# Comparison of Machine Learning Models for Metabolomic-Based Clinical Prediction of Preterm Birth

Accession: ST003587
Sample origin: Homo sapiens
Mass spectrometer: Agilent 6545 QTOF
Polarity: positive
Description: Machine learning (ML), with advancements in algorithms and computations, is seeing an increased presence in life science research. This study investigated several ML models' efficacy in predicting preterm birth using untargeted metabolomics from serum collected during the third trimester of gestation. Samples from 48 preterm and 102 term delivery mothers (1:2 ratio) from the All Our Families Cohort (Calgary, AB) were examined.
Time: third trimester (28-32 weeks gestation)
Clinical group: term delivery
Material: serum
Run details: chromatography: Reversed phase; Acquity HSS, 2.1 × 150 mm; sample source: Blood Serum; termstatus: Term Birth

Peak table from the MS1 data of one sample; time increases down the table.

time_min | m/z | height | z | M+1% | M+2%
11.19 | 577.373 | 8.5e2 | - | - | -
11.19 | 184.886 | 2.7e2 | - | - | -
11.20 | 100.076 | 3.1e2 | - | - | -
11.20 | 112.018 | 3.1e2 | - | - | -
11.20 | 574.895 | 3.1e2 | - | - | -
11.20 | 70.494 | 2.5e2 | - | - | -
11.20 | 297.239 | 2.4e2 | - | - | -
11.21 | 479.834 | 4.1e2 | - | - | -
11.21 | 483.315 | 3.0e2 | - | - | -
11.21 | 484.470 | 3.0e2 | - | - | -
11.22 | 90.976 | 3.9e2 | - | - | -
11.22 | 380.190 | 3.7e2 | - | - | -
11.23 | 577.874 | 5.9e2 | - | - | -
11.25 | 85.940 | 3.2e2 | - | - | -
11.26 | 751.515 | 4.4e2 | - | - | -
11.28 | 307.187 | 3.8e2 | - | - | -
11.29 | 391.186 | 1.3e3 | 1 | 23 | -
11.29 | 184.003 | 2.7e2 | - | - | -
11.30 | 439.188 | 1.1e3 | 1 | 26 | -
11.30 | 460.268 | 4.1e2 | - | - | -
11.31 | 211.112 | 6.5e2 | - | - | -
11.31 | 385.168 | 5.8e2 | - | - | -
11.31 | 173.132 | 2.8e2 | - | - | -
11.31 | 190.599 | 4.2e2 | - | - | -
11.32 | 441.183 | 4.5e2 | - | - | -
11.34 | 555.360 | 7.6e2 | - | - | -
11.34 | 384.253 | 3.3e2 | - | - | -
11.34 | 203.971 | 5.5e2 | - | - | -
11.36 | 467.307 | 5.5e2 | - | - | -
11.36 | 140.995 | 3.9e2 | - | - | -
11.36 | 429.280 | 3.6e2 | - | - | -
11.36 | 61.007 | 3.5e2 | - | - | -
11.37 | 460.299 | 9.5e2 | 2 | 47 | -
11.37 | 650.419 | 3.9e2 | - | - | -
11.37 | 160.949 | 3.9e2 | - | - | -
11.40 | 138.980 | 4.0e2 | - | - | -
11.40 | 70.494 | 3.4e2 | - | - | -
11.41 | 555.861 | 5.0e2 | - | - | -
11.41 | 707.489 | 3.1e2 | - | - | -
11.41 | 552.882 | 3.2e2 | - | - | -
11.42 | 269.208 | 3.4e2 | - | - | -
11.42 | 78.999 | 4.6e2 | - | - | -
11.43 | 201.976 | 1.2e3 | - | - | -
11.43 | 385.255 | 5.9e2 | - | - | -
11.45 | 101.071 | 4.3e2 | - | - | -
11.45 | 460.268 | 3.2e2 | - | - | -
11.46 | 327.228 | 1.1e3 | - | - | -
11.46 | 313.213 | 5.1e2 | - | - | -
11.46 | 100.075 | 3.7e2 | - | - | -
11.47 | 182.961 | 5.1e2 | - | - | -
11.48 | 321.238 | 3.7e2 | - | - | -
11.48 | 561.395 | 3.2e2 | - | - | -
11.50 | 145.954 | 4.1e2 | - | - | -
11.50 | 533.848 | 3.9e2 | - | - | -
11.50 | 303.230 | 3.4e2 | - | - | -
11.50 | 325.212 | 5.3e2 | - | - | -
11.51 | 138.979 | 3.3e2 | - | - | -
11.52 | 628.406 | 3.9e2 | - | - | -
11.52 | 64.016 | 3.8e2 | - | - | -
11.52 | 78.999 | 3.5e2 | - | - | -
11.52 | 112.018 | 3.4e2 | - | - | -
11.52 | 90.976 | 3.0e2 | - | - | -
11.52 | 243.940 | 2.7e2 | - | - | -
11.52 | 341.229 | 8.2e2 | - | - | -
11.53 | 533.347 | 7.4e2 | - | - | -
11.53 | 233.190 | 3.7e2 | - | - | -
11.54 | 223.988 | 5.4e2 | - | - | -
11.55 | 85.941 | 4.0e2 | - | - | -
11.55 | 162.906 | 3.0e2 | - | - | -
11.56 | 438.286 | 4.5e2 | - | - | -
11.56 | 114.956 | 4.4e2 | - | - | -
11.57 | 61.007 | 2.4e2 | - | - | -
11.58 | 269.208 | 3.8e2 | - | - | -
11.58 | 297.239 | 3.4e2 | - | - | -
11.59 | 90.976 | 3.1e2 | - | - | -
11.59 | 508.854 | 2.9e2 | - | - | -
11.59 | 327.228 | 3.9e2 | - | - | -
11.59 | 64.016 | 3.4e2 | - | - | -
11.60 | 511.333 | 5.7e2 | 2 | 64 | -
11.61 | 243.884 | 3.5e2 | - | - | -
11.61 | 368.423 | 2.9e2 | - | - | -
11.61 | 100.076 | 2.8e2 | - | - | -
11.62 | 606.393 | 3.6e2 | - | - | -
11.63 | 297.203 | 4.9e2 | - | - | -
11.64 | 126.965 | 4.2e2 | - | - | -
11.64 | 78.999 | 3.4e2 | - | - | -
11.65 | 425.213 | 5.1e2 | - | - | -
11.66 | 138.979 | 2.7e2 | - | - | -
11.69 | 184.887 | 2.5e2 | - | - | -
11.71 | 311.218 | 4.6e2 | - | - | -
11.71 | 376.317 | 3.5e2 | - | - | -
11.73 | 64.015 | 3.0e2 | - | - | -
11.74 | 584.381 | 3.6e2 | - | - | -
11.74 | 162.906 | 2.7e2 | - | - | -
11.77 | 341.264 | 5.5e2 | - | - | -
11.77 | 489.320 | 4.2e2 | - | - | -
11.78 | 78.999 | 2.8e2 | - | - | -
11.78 | 332.278 | 4.7e2 | - | - | -
11.78 | 199.169 | 3.6e2 | - | - | -
11.79 | 111.117 | 3.7e2 | - | - | -
11.80 | 64.016 | 3.4e2 | - | - | -
11.80 | 138.980 | 3.1e2 | - | - | -
11.84 | 496.328 | 4.4e2 | - | - | -
11.85 | 305.244 | 3.0e2 | - | - | -
11.89 | 118.122 | 1.0e3 | - | - | -
11.90 | 85.941 | 3.3e2 | - | - | -
11.91 | 279.230 | 3.8e2 | - | - | -
11.91 | 562.367 | 3.3e2 | - | - | -
11.91 | 138.980 | 2.9e2 | - | - | -
11.92 | 335.150 | 1.3e3 | 1 | 21 | 33
11.94 | 466.533 | 1.1e3 | 1 | 38 | -
11.94 | 105.953 | 1.1e3 | - | - | -
11.94 | 269.208 | 3.4e2 | - | - | -
11.94 | 160.949 | 3.2e2 | - | - | -
11.97 | 355.281 | 9.8e2 | - | - | -
11.97 | 126.965 | 3.1e2 | - | - | -
11.98 | 112.018 | 2.8e2 | - | - | -
11.98 | 100.075 | 2.7e2 | - | - | -
11.99 | 140.995 | 3.0e2 | - | - | -
12.01 | 378.356 | 3.4e2 | - | - | -
12.02 | 305.245 | 3.0e2 | - | - | -
12.02 | 512.501 | 2.3e2 | - | - | -
12.03 | 327.228 | 4.7e2 | - | - | -
12.03 | 90.976 | 7.8e2 | - | - | -
12.03 | 326.161 | 7.7e2 | - | - | -
12.03 | 489.353 | 4.9e2 | - | - | -
12.03 | 461.271 | 3.2e2 | - | - | -
12.03 | 162.906 | 2.8e2 | - | - | -
12.04 | 460.362 | 1.2e3 | - | - | -
12.04 | 459.268 | 9.1e2 | - | - | -
12.04 | 285.135 | 3.6e2 | - | - | -
12.04 | 294.937 | 2.7e2 | - | - | -
12.04 | 371.180 | 2.7e2 | - | - | -
12.04 | 140.068 | 7.7e2 | - | - | -
12.04 | 533.378 | 2.6e2 | - | - | -
12.05 | 274.273 | 3.6e2 | - | - | -
12.06 | 485.110 | 6.6e2 | - | - | -
12.06 | 492.548 | 3.1e2 | - | - | -
12.07 | 480.548 | 3.6e2 | - | - | -
12.15 | 430.912 | 2.9e2 | - | - | -
12.16 | 112.018 | 2.9e2 | - | - | -
12.17 | 269.208 | 4.3e2 | - | - | -
12.17 | 536.575 | 3.1e2 | - | - | -
12.18 | 294.938 | 2.5e2 | - | - | -
12.19 | 247.166 | 3.0e2 | - | - | -
12.20 | 329.246 | 1.2e3 | 1 | 30 | -
12.20 | 453.155 | 3.1e2 | - | - | -
12.20 | 373.210 | 8.1e2 | - | - | -
12.20 | 101.071 | 4.8e2 | - | - | -
12.21 | 441.202 | 7.8e2 | - | - | -
12.21 | 145.985 | 4.6e2 | - | - | -
12.21 | 100.076 | 2.8e2 | - | - | -
12.23 | 274.273 | 3.3e2 | - | - | -
12.24 | 314.268 | 1.2e3 | - | - | -
12.24 | 90.976 | 4.4e2 | - | - | -
12.25 | 379.137 | 5.6e2 | - | - | -
12.25 | 525.349 | 4.3e2 | - | - | -
12.25 | 461.271 | 4.1e2 | - | - | -
12.26 | 112.018 | 3.9e2 | - | - | -
12.26 | 116.952 | 2.9e2 | - | - | -
12.27 | 64.015 | 2.8e2 | - | - | -
12.30 | 124.087 | 1.4e3 | - | - | -
12.30 | 294.938 | 3.3e2 | - | - | -
12.30 | 245.879 | 4.1e2 | - | - | -
12.30 | 138.980 | 3.4e2 | - | - | -
12.30 | 247.166 | 3.2e2 | - | - | -
12.31 | 520.580 | 7.8e2 | 1 | 46 | -
12.31 | 117.959 | 4.1e2 | - | - | -
12.32 | 84.945 | 4.9e2 | - | - | -
12.33 | 101.071 | 3.9e2 | - | - | -
12.33 | 92.005 | 3.9e2 | - | - | -
12.33 | 286.906 | 2.9e2 | - | - | -
12.35 | 540.533 | 3.4e2 | - | - | -
12.35 | 429.153 | 1.0e3 | 1 | 29 | 32
12.35 | 87.936 | 3.3e2 | - | - | -
12.36 | 349.210 | 1.1e3 | - | - | -
12.36 | 365.159 | 7.9e2 | - | - | -
12.36 | 508.580 | 7.9e2 | - | - | -
12.36 | 417.197 | 4.5e2 | - | - | -
12.36 | 687.388 | 3.5e2 | - | - | -
12.37 | 140.995 | 1.3e3 | - | - | -
12.38 | 388.210 | 2.5e2 | - | - | -
12.38 | 460.268 | 1.3e3 | - | - | -
12.38 | 203.971 | 3.3e2 | - | - | -
12.38 | 509.583 | 3.1e2 | - | - | -
12.39 | 114.956 | 7.3e2 | - | - | -
12.39 | 381.204 | 7.1e2 | - | - | -
12.39 | 185.988 | 4.2e2 | - | - | -
12.39 | 383.200 | 3.0e2 | - | - | -
12.39 | 162.906 | 3.0e2 | - | - | -
12.39 | 64.015 | 2.7e2 | - | - | -
12.40 | 243.883 | 1.1e3 | - | - | -
12.40 | 111.020 | 8.0e2 | - | - | -
12.40 | 142.991 | 5.2e2 | - | - | -
12.40 | 101.964 | 5.3e2 | - | - | -
12.40 | 188.978 | 3.4e2 | - | - | -
12.41 | 123.092 | 1.3e3 | - | - | -
12.41 | 576.330 | 6.0e2 | - | - | -
12.41 | 116.952 | 3.3e2 | - | - | -
12.42 | 430.912 | 3.5e2 | - | - | -
12.42 | 145.955 | 1.4e3 | - | - | -
12.42 | 100.956 | 1.2e3 | - | - | -
12.42 | 286.906 | 3.5e2 | - | - | -
12.43 | 282.278 | 5.4e2 | - | - | -
12.43 | 245.879 | 4.4e2 | - | - | -
12.43 | 637.304 | 8.9e2 | - | - | -
12.44 | 141.983 | 5.1e2 | - | - | -
12.44 | 654.330 | 3.8e2 | - | - | -
12.45 | 139.987 | 1.2e3 | - | - | -
12.45 | 115.964 | 1.0e3 | - | - | -
12.45 | 126.967 | 6.9e2 | - | - | -
12.45 | 85.941 | 6.9e2 | - | - | -
12.47 | 441.296 | 3.5e2 | - | - | -
12.48 | 568.564 | 8.5e2 | 1 | 37 | -
12.48 | 393.197 | 4.8e2 | - | - | -
12.48 | 473.140 | 4.5e2 | - | - | -
12.48 | 513.353 | 3.6e2 | - | - | -
12.48 | 140.068 | 1.6e3 | - | - | -
12.48 | 535.395 | 1.2e3 | 1 | 33 | -
12.48 | 353.265 | 8.0e2 | - | - | -
12.48 | 463.338 | 7.4e2 | - | - | -
12.48 | 557.377 | 5.1e2 | - | - | -
12.48 | 707.375 | 4.8e2 | - | - | -
12.48 | 559.394 | 4.2e2 | - | - | -
12.48 | 343.221 | 3.1e2 | - | - | -
12.49 | 341.159 | 7.9e2 | - | - | -
12.49 | 281.247 | 6.1e2 | - | - | -
12.49 | 489.353 | 5.3e2 | - | - | -
12.49 | 325.210 | 5.3e2 | - | - | -
12.49 | 421.252 | 3.3e2 | - | - | -
12.49 | 90.976 | 9.1e2 | - | - | -
12.49 | 561.410 | 3.5e2 | - | - | -
12.49 | 531.361 | 3.2e2 | - | - | -
12.50 | 509.379 | 7.8e2 | - | - | -
12.50 | 407.149 | 5.3e2 | - | - | -
12.52 | 383.199 | 3.0e2 | - | - | -
12.53 | 381.203 | 7.4e2 | - | - | -
12.53 | 185.988 | 2.7e2 | - | - | -
12.54 | 453.346 | 3.4e2 | - | - | -
12.55 | 487.338 | 6.2e2 | - | - | -
12.55 | 461.271 | 3.4e2 | - | - | -
12.55 | 879.468 | 2.7e2 | - | - | -
12.56 | 84.945 | 4.4e2 | - | - | -
12.56 | 101.964 | 5.1e2 | - | - | -
12.56 | 142.991 | 4.8e2 | - | - | -
12.58 | 430.911 | 3.4e2 | - | - | -
12.58 | 117.959 | 2.8e2 | - | - | -
12.60 | 388.210 | 2.6e2 | - | - | -
12.61 | 145.985 | 3.4e2 | - | - | -
12.61 | 337.103 | 3.0e2 | - | - | -
12.62 | 284.910 | 8.2e2 | - | - | -
12.62 | 535.395 | 4.8e2 | - | - | -
12.62 | 141.983 | 4.5e2 | - | - | -
12.63 | 350.211 | 1.6e3 | - | - | -
12.63 | 677.434 | 3.7e2 | - | - | -
12.63 | 548.611 | 6.6e2 | 1 | 42 | -
12.64 | 118.085 | 3.0e2 | - | - | -
12.67 | 245.879 | 5.1e2 | - | - | -
12.68 | 101.071 | 3.4e2 | - | - | -
12.69 | 185.989 | 3.2e2 | - | - | -
12.70 | 145.985 | 3.2e2 | - | - | -
12.70 | 286.906 | 3.7e2 | - | - | -
12.70 | 84.945 | 3.2e2 | - | - | -
12.73 | 536.611 | 7.6e2 | - | - | -
12.73 | 363.181 | 1.3e3 | - | - | -
12.73 | 365.177 | 5.7e2 | - | - | -
12.73 | 461.271 | 3.0e2 | - | - | -
12.74 | 247.166 | 3.6e2 | - | - | -
12.74 | 561.410 | 3.4e2 | - | - | -
12.81 | 311.928 | 2.9e2 | - | - | -
12.84 | 447.902 | 3.8e2 | - | - | -
12.86 | 379.915 | 3.4e2 | - | - | -
12.86 | 142.991 | 2.6e2 | - | - | -
12.88 | 469.387 | 9.9e2 | 1 | 30 | -
12.88 | 85.940 | 4.3e2 | - | - | -
12.88 | 514.445 | 3.9e2 | - | - | -
12.88 | 269.208 | 3.8e2 | - | - | -
12.90 | 552.633 | 7.3e2 | - | - | -
12.90 | 521.418 | 6.1e2 | - | - | -
12.91 | 145.985 | 3.9e2 | - | - | -
12.93 | 559.130 | 5.5e2 | - | - | -
12.93 | 388.210 | 4.0e2 | - | - | -
12.94 | 582.205 | 6.6e2 | 1 | 53 | -
12.94 | 584.487 | 5.2e2 | - | - | -
12.94 | 514.446 | 3.4e2 | - | - | -
12.95 | 396.222 | 7.5e2 | - | - | -
12.95 | 441.296 | 5.0e2 | - | - | -
12.96 | 513.351 | 9.2e2 | - | - | -
12.96 | 294.938 | 5.7e2 | - | - | -
12.96 | 605.375 | 5.2e2 | - | - | -
12.96 | 398.217 | 3.2e2 | - | - | -
12.96 | 583.392 | 1.5e3 | 1 | 33 | -
12.96 | 437.192 | 1.4e3 | - | - | -
12.96 | 537.411 | 6.6e2 | - | - | -
12.96 | 559.392 | 4.5e2 | - | - | -
12.96 | 541.384 | 4.3e2 | - | - | -
12.97 | 489.353 | 7.0e2 | - | - | -
12.97 | 379.915 | 5.6e2 | - | - | -
12.97 | 517.127 | 4.7e2 | - | - | -
12.97 | 493.324 | 3.8e2 | - | - | -
12.97 | 354.193 | 3.7e2 | - | - | -
12.97 | 535.333 | 3.0e2 | - | - | -
12.98 | 586.502 | 9.5e2 | 1 | 37 | -
12.98 | 515.368 | 7.3e2 | - | - | -
12.98 | 675.377 | 4.1e2 | - | - | -
12.98 | 362.925 | 3.4e2 | - | - | -
12.98 | 659.376 | 3.1e2 | - | - | -
12.98 | 107.966 | 1.3e3 | - | - | -
12.98 | 537.350 | 3.5e2 | - | - | -
12.98 | 881.754 | 2.7e2 | - | - | -
12.99 | 449.140 | 6.2e2 | - | - | -
12.99 | 422.180 | 2.8e2 | - | - | -
13.00 | 140.068 | 1.3e3 | - | - | -
13.00 | 397.214 | 1.2e3 | - | - | -
13.00 | 175.954 | 4.0e2 | - | - | -
13.00 | 274.272 | 3.3e2 | - | - | -
13.01 | 311.928 | 4.1e2 | - | - | -
13.01 | 464.892 | 3.8e2 | - | - | -
13.02 | 157.083 | 3.8e2 | - | - | -
13.05 | 447.902 | 4.4e2 | - | - | -
13.05 | 708.509 | 3.1e2 | - | - | -
13.05 | 101.964 | 3.0e2 | - | - | -
13.05 | 126.967 | 3.9e2 | - | - | -
13.05 | 101.071 | 2.5e2 | - | - | -
13.06 | 139.987 | 6.2e2 | - | - | -
13.06 | 429.403 | 5.3e2 | - | - | -
13.06 | 85.941 | 3.4e2 | - | - | -
13.07 | 98.961 | 1.6e3 | - | - | -
13.07 | 114.956 | 3.8e2 | - | - | -
13.07 | 284.909 | 4.1e2 | - | - | -
13.08 | 186.981 | 1.2e3 | - | - | -
13.09 | 461.271 | 3.6e2 | - | - | -
13.09 | 523.598 | 3.0e2 | - | - | -
13.09 | 514.445 | 4.3e2 | - | - | -
13.10 | 192.944 | 2.9e2 | - | - | -
13.11 | 441.296 | 5.0e2 | - | - | -
13.11 | 396.905 | 3.7e2 | - | - | -
13.11 | 489.353 | 2.7e2 | - | - | -
13.11 | 140.068 | 1.3e3 | - | - | -
13.11 | 341.177 | 4.9e2 | - | - | -
13.11 | 615.458 | 4.3e2 | - | - | -
13.12 | 607.390 | 1.3e3 | 1 | 30 | -
13.12 | 513.351 | 1.0e3 | - | - | -
13.12 | 535.395 | 6.9e2 | - | - | -
13.12 | 881.754 | 3.2e2 | - | - | -
13.12 | 535.333 | 3.0e2 | - | - | -
13.12 | 90.976 | 1.2e3 | - | - | -
13.12 | 589.441 | 4.0e2 | - | - | -
13.12 | 475.156 | 3.4e2 | - | - | -
13.13 | 675.378 | 3.5e2 | - | - | -
13.14 | 425.358 | 3.2e2 | - | - | -
13.14 | 407.169 | 6.3e2 | - | - | -
13.14 | 274.273 | 3.5e2 | - | - | -
13.15 | 586.503 | 6.3e2 | - | - | -
13.15 | 339.181 | 1.2e3 | - | - | -
13.15 | 523.598 | 2.5e2 | - | - | -
13.16 | 260.931 | 4.1e2 | - | - | -
13.16 | 157.083 | 3.5e2 | - | - | -
13.17 | 494.564 | 2.6e2 | - | - | -
13.18 | 464.893 | 3.3e2 | - | - | -
13.21 | 277.920 | 3.6e2 | - | - | -
13.21 | 461.271 | 3.0e2 | - | - | -
13.23 | 328.917 | 3.1e2 | - | - | -
13.26 | 116.952 | 2.9e2 | - | - | -
13.28 | 277.921 | 2.4e2 | - | - | -
13.30 | 101.071 | 2.8e2 | - | - | -
13.31 | 366.138 | 3.1e2 | - | - | -
13.31 | 69.994 | 2.6e2 | - | - | -
13.32 | 157.083 | 3.0e2 | - | - | -
13.32 | 430.912 | 4.9e2 | - | - | -
13.33 | 494.565 | 3.0e2 | - | - | -
13.34 | 188.978 | 3.1e2 | - | - | -
13.34 | 247.166 | 2.6e2 | - | - | -
13.35 | 328.918 | 3.5e2 | - | - | -
13.38 | 563.427 | 3.5e2 | - | - | -
13.39 | 101.071 | 2.9e2 | - | - | -
13.40 | 269.208 | 4.2e2 | - | - | -
13.40 | 203.971 | 3.0e2 | - | - | -
13.41 | 260.931 | 3.3e2 | - | - | -
13.44 | 523.598 | 3.0e2 | - | - | -
13.44 | 145.985 | 4.0e2 | - | - | -
13.45 | 396.905 | 2.9e2 | - | - | -
13.46 | 244.885 | 3.2e2 | - | - | -
13.46 | 409.234 | 4.1e2 | - | - | -
13.47 | 117.959 | 3.3e2 | - | - | -
13.47 | 187.983 | 2.7e2 | - | - | -
13.49 | 328.917 | 3.0e2 | - | - | -
13.55 | 101.071 | 3.1e2 | - | - | -
13.56 | 90.935 | 2.7e2 | - | - | -
13.56 | 523.599 | 3.0e2 | - | - | -
13.57 | 116.972 | 3.2e2 | - | - | -
13.62 | 260.931 | 3.6e2 | - | - | -
13.69 | 157.083 | 3.5e2 | - | - | -
13.70 | 75.945 | 3.4e2 | - | - | -
13.72 | 311.928 | 2.9e2 | - | - | -
13.73 | 101.071 | 3.4e2 | - | - | -
13.73 | 113.947 | 2.9e2 | - | - | -
13.74 | 147.951 | 2.6e2 | - | - | -
13.74 | 260.931 | 3.3e2 | - | - | -
13.75 | 102.954 | 3.0e2 | - | - | -
